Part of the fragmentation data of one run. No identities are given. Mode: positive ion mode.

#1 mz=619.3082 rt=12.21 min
491.3616|1,499.3565|4,500.3517|1,539.3367|1,619.3065|100

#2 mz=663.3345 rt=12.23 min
535.3923|1,543.3838|3,544.3877|1,663.3317|100

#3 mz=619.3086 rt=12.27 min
378.2023|1,499.3570|4,500.3570|1,539.3433|1,619.3066|100

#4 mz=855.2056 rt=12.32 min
66.9404|3,117.9993|4,124.9348|4,125.8739|4,149.1197|4,163.1111|4,255.2813|4,270.9882|4,325.2096|5,333.6997|5,345.2032|8,399.2462|13,512.1742|4,589.6759|4,629.4119|23,697.5294|4,828.2999|4,855.2026|100

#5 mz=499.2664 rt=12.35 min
142.9376|2,499.2646|100

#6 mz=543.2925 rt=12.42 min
142.9377|44,423.3416|100,463.3347|23

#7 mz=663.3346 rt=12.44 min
128.0308|1,421.2651|2,422.2664|1,543.3825|4,544.3898|1,576.4575|1,577.4517|1,645.4692|1,663.3324|100

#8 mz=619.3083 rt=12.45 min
341.2639|1,499.3573|4,500.3593|1,539.3421|1,619.3067|100

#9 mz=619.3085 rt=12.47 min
379.1862|1,499.3579|3,500.3617|1,539.3502|1,619.3066|100

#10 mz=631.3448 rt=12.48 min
511.3942|3,512.3965|1,551.3838|1,593.4705|3,594.4739|1,595.4822|1,631.3439|100

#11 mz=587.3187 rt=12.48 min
394.0209|1,467.3671|2,507.3550|1,549.4445|7,551.4419|1,587.3108|100

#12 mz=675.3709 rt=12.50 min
555.4187|3,556.4236|1,595.4019|1,675.3685|100

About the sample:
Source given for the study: environmental samples
Acquired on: LTQ Orbitrap Elite
Material: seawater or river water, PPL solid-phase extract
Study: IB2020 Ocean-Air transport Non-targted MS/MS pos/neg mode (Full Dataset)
